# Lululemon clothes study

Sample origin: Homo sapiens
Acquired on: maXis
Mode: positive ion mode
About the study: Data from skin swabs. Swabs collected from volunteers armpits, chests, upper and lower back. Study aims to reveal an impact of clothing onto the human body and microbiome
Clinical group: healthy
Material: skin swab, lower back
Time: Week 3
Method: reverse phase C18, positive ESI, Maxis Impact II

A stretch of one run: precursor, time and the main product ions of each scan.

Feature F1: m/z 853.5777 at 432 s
853.589 100
850.640 9
849.629 8
485.133 7
156.014 6
287.295 6
355.189 6
639.350 5
233.172 5
797.392 5
851.627 5
113.057 5
622.930 5
387.251 5
471.150 4
299.144 4
661.345 4
808.996 4
683.514 4
822.310 4
289.186 4
486.226 4
239.127 4
832.645 4
208.897 4
289.154 4
511.236 4
810.962 4
645.306 3
793.185 3
808.033 3
835.572 3
851.051 3
197.223 3
850.701 3
469.074 3

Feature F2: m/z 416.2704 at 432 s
416.274 100
414.321 53
133.094 38
283.178 34
184.081 33
405.780 31
317.149 30
177.107 27
243.122 27
254.995 27
113.062 25
172.945 25
331.168 25
361.916 25
414.263 24
289.158 22
327.197 20
396.424 19
188.102 18
369.272 18
89.057 17
205.163 17
229.054 17

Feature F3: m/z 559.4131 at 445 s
559.419 100
512.867 7
283.188 6
556.301 6
556.884 6
557.328 6
142.945 6
287.163 5
284.076 5
353.112 5
556.381 5
485.343 4
497.420 4
497.132 4
557.650 4
330.313 4
422.357 4
480.223 3
497.350 3
499.364 3
530.698 3
244.839 3
265.078 3
479.312 3
479.404 3
554.799 3
283.778 3
401.303 3
425.326 3
321.241 3
557.170 3
540.450 2
556.437 2
553.154 2

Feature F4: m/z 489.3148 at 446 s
489.321 100
177.114 19
487.319 17
371.241 14
177.091 13
276.157 13
195.120 13
373.232 13
141.162 12
303.139 12
273.045 12
485.224 12
211.243 11
210.122 11
253.040 11
486.310 11
486.844 11
147.115 10
479.329 10
245.160 10
438.791 10
134.090 9
413.316 9
422.222 9
133.087 9
377.210 9
392.342 9
391.344 9
469.327 9
478.340 9
481.254 9
107.070 8
207.015 8
328.195 8
478.831 8
333.178 8

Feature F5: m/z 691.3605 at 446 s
691.365 100
571.411 31
97.066 9
590.445 9
129.093 7
392.282 7
99.081 7
133.085 7
527.226 7
175.133 6
228.970 6
572.423 6
163.120 6
675.052 6
349.258 5
431.190 5
687.559 5
379.246 5
409.253 5
233.092 5
542.053 5
670.455 5
352.162 5
499.359 5
567.376 5
576.447 5
611.471 5
239.087 5
350.262 5
368.281 5
573.420 5
611.399 4
689.419 4
407.314 4
689.513 4
193.081 4

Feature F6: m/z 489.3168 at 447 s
489.322 100
177.112 26
133.087 26
487.343 18
487.326 16
89.061 14
232.127 14
486.824 12
478.335 12
378.247 12
133.132 11
211.244 11
286.280 11
373.217 11
408.308 11
254.141 10
409.162 10
187.030 10
276.157 10
287.150 10
131.069 9
331.140 9
373.705 9
391.361 9
393.345 9
408.356 9
478.831 9
153.162 8
284.154 8
421.217 8
438.800 8
385.242 8
417.726 8
445.185 8
481.264 8
111.116 7

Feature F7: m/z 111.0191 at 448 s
88.007 100
90.944 70
100.013 65
100.954 50
103.108 25

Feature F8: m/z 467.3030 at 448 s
456.322 100
97.102 76
177.110 66
314.280 60
335.167 60
144.076 59
188.119 59
85.102 57
449.385 57
333.182 53
456.818 53
351.197 52
301.305 48
465.308 48
116.983 47
131.076 47
86.105 45
391.223 45
89.055 43
223.078 43
338.284 43
169.199 40
178.116 40
232.133 40
391.267 40
447.162 40
233.157 38
191.188 36
253.145 36
283.176 36
465.003 36

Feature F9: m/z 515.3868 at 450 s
515.394 100
133.093 12
166.092 10
89.060 9
355.267 8
383.325 8
221.140 8
333.204 8
389.971 7
513.670 7
283.191 7
513.403 7
219.033 6
479.586 6
220.128 6
209.118 6
301.055 6
223.063 5
425.683 5
397.280 5
435.373 5
205.032 5
311.697 5
260.951 4
512.366 4
505.877 4

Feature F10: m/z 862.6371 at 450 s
862.646 100
766.528 46
221.135 45
133.127 40
89.058 35
267.802 33
365.162 32
765.520 31
269.163 29
98.110 28
133.062 28
178.113 27
219.119 27
160.976 24
255.157 24
506.330 24
661.416 24
780.504 24
141.160 23
179.100 23
365.131 23
463.247 23
605.552 23
278.140 21
300.865 21
177.123 20
243.116 20
612.245 20
782.998 20
292.196 19
567.275 19
843.152 19
417.835 18
845.646 18
822.577 17
559.273 16

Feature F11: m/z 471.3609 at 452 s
471.364 100
451.360 9
253.137 9
336.702 8
371.106 7
233.071 7
313.273 6
173.156 5
245.777 5
265.152 5
356.863 5
254.127 5
353.175 5
241.166 5
263.100 5
307.257 5
418.954 5
331.131 4
391.324 4
260.153 4
465.374 4
194.078 4
357.831 4
450.176 4
249.044 3
311.253 3
350.854 2
465.954 2

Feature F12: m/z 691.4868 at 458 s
691.487 100
321.844 38
571.402 37
628.922 34
351.168 28
606.899 28
175.127 27
607.405 27
650.952 27
89.060 26
147.125 26
549.328 24
395.349 23
441.217 23
378.226 22
396.423 21
233.195 21
419.333 20
605.693 20
364.260 19
370.896 18
551.730 18
676.511 18
606.404 17
643.429 17
391.959 16
670.212 16
358.200 15
388.724 15
537.888 15
428.423 14
573.434 14
681.478 13
689.476 12
203.060 12
407.217 12

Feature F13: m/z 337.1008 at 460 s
337.106 100
335.269 16
277.155 13
270.848 12
319.192 8
290.178 6
321.191 5

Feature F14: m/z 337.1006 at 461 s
337.103 100
257.098 14
245.110 11
330.874 4

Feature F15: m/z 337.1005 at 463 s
337.104 100
335.140 21
318.853 19
319.177 13
335.173 12
200.187 4

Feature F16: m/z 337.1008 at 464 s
337.105 100
113.055 12
154.077 10
187.024 8
321.247 8
111.115 8
254.934 8
306.128 7
333.993 6
321.322 6

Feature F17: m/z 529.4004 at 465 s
529.406 100
232.051 7
450.397 7
239.164 6
423.238 6
261.212 5
426.132 5
515.315 5
411.731 5
353.198 5
349.365 4
475.375 4
493.383 4
449.401 4
488.701 4
485.251 3
527.209 2
286.226 1

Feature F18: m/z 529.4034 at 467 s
529.408 100
339.255 11
109.126 11
117.090 10
450.419 9
449.387 9
133.092 9
509.391 9
387.188 8
510.425 8
212.249 8
392.149 8
449.404 7
368.687 7
449.329 6
516.128 6
109.105 6
216.928 6
486.656 6
407.712 5
441.222 5
527.707 5
135.055 3
525.796 3

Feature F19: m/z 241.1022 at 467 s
241.104 100
100.961 63
223.131 49
161.097 46
113.055 37

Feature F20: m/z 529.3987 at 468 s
529.404 100
449.389 29
345.722 14
493.422 12
237.199 12
177.112 12
260.876 12
524.526 12
184.895 11
233.046 11
385.132 11
527.449 11
326.253 10
221.074 9
321.129 9
305.167 8
337.101 8
527.696 8
504.668 7
450.383 6
449.340 6
469.844 6

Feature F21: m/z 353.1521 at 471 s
353.155 100
331.301 32
303.822 26
111.113 19
313.161 19
144.973 16
295.274 15
349.312 15
351.223 13
131.085 12
329.821 12
85.045 12
334.321 10
349.830 10

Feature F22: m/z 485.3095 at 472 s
405.358 100
195.124 78
184.892 70
261.115 68
196.131 66
211.234 52
406.375 52
469.413 52
251.139 46
415.753 44
222.142 42
177.115 40
159.989 34
196.083 34
457.040 34
460.204 34
483.401 34
483.550 34
406.360 32
455.729 32
405.900 30
431.297 30
483.200 30
468.426 28
243.865 26
406.992 26
479.944 24

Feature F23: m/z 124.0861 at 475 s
124.086 100
123.086 24
124.050 17

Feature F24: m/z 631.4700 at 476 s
631.477 100
478.653 32
251.041 25
628.364 25
554.463 25
628.513 23
537.435 22
208.908 20
551.310 20
549.323 19
550.323 19
618.177 19
349.260 18
89.064 18
223.021 18
159.106 17
573.320 15
621.409 15
566.682 14
329.130 12
363.125 11

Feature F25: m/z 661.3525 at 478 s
661.359 100
541.408 16
581.400 15
582.521 14
619.410 12
175.133 12
309.125 12
233.156 11
573.305 10
287.139 10
310.130 9
381.300 9
542.399 9
345.186 9
410.729 9
653.755 9
493.143 8
504.346 8
513.385 8
404.681 8
452.724 8
453.368 8
582.454 8
272.121 7
554.156 7
481.297 6
581.474 6
628.863 6
417.899 6
339.291 5
184.871 4
545.661 3

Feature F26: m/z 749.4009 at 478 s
749.409 100
241.040 17
309.139 17
115.073 16
161.135 16
157.120 16
731.750 15
459.273 15
526.805 15
375.937 14
496.324 13
541.404 13
273.872 12
361.298 12
484.395 12
531.354 12
287.149 12
454.773 12
650.470 12
703.540 12
722.701 12
629.462 11
716.536 11
745.372 11
214.139 10
617.345 10
647.451 10
649.368 10
643.388 10
747.462 10
529.295 9
618.934 9
663.496 9
741.457 9
383.216 9
520.385 9

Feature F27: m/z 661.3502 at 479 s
661.352 100
211.098 18
581.452 18
541.403 18
539.556 15
567.455 14
622.392 12
327.283 11
282.062 11
117.092 10
118.075 10
544.903 10
134.098 9
553.874 9
273.163 9
338.107 9
445.280 8
543.421 8
557.395 8
243.230 8
253.115 8
297.238 8
309.293 8
287.155 7
542.386 7
581.411 7
265.104 6
494.320 6
659.408 6
513.412 5
558.406 5
590.948 5

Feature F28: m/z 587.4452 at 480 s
587.449 100
585.223 25
160.975 22
513.317 21
461.272 18
574.846 18
235.063 17
506.297 17
584.305 16
224.030 15
507.316 15
463.765 15
157.963 13
313.185 13
316.291 13
493.382 13
511.446 13
510.433 12
337.101 12
505.308 12
176.985 11
364.800 11
528.736 11
505.277 10
390.076 10
462.775 9
446.306 9
508.307 8
544.132 8
417.272 7
584.377 7
584.883 5

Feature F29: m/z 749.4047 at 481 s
749.410 100
629.463 22
99.083 14
239.093 14
403.737 14
369.173 13
439.301 12
151.030 11
603.437 11
417.253 11
554.884 11
747.665 11
587.720 10
728.797 10
630.455 10
669.513 10
473.037 9
540.854 9
621.420 9
670.508 9
746.549 9
747.872 9
424.653 9
459.278 9
649.469 9
710.537 9
495.429 8
530.259 7
89.064 7
541.396 7
559.364 6
585.444 6
730.481 6
747.485 6
313.274 6
529.177 5

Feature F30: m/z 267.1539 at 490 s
267.155 100
251.212 25

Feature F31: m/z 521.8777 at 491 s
115.109 100
175.130 58
81.032 40
117.092 39
210.798 36
142.177 34
173.164 33
505.336 33
312.112 32
519.504 32
231.193 30
149.047 29
178.150 29
214.153 29
412.822 29
99.082 28
115.071 27
272.700 27
289.215 27
173.142 26
177.155 26
441.360 26
190.903 25
193.141 25
429.299 25
206.071 24
233.153 24
421.318 23
191.162 22
233.187 22

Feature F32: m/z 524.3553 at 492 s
524.362 100
522.597 76
173.147 29
270.311 27
174.146 27
381.122 27
522.529 27
238.924 26
116.114 25
214.153 22
115.109 21
493.162 21
360.939 19
503.368 19
265.059 18
233.175 17
311.222 17
295.857 16
347.168 16
516.997 15
347.194 14
374.996 14
507.527 14
429.290 12
503.323 12
520.181 12
441.114 12
247.191 11

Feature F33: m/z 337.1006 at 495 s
337.105 100
89.062 16
309.146 11
335.213 11
275.172 10
174.875 10
142.952 8
335.038 7

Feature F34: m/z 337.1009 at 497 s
337.103 100
335.181 17
173.125 12
301.093 10
178.132 10
197.092 9
279.121 9
335.217 5

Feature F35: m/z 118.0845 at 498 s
118.086 100
100.077 23

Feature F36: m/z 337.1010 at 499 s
337.100 100
335.205 20
163.907 15
321.241 14
321.919 13
335.177 11

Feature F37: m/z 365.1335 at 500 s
365.137 100
198.848 19
157.118 18
363.166 17
317.057 15
139.147 14
306.933 14
361.915 10
360.938 9
362.233 7
124.014 4

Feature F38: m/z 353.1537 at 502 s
353.156 100
351.210 26
329.260 22
99.117 22
230.143 15
320.217 15
338.345 14
351.179 14

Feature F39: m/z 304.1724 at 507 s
113.061 100
298.903 30
222.858 29
245.875 21
279.904 19
282.896 18
251.910 16
302.221 16
255.889 14
281.899 12

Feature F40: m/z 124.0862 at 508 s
124.088 100
123.959 16
123.081 14
124.035 10
123.129 9
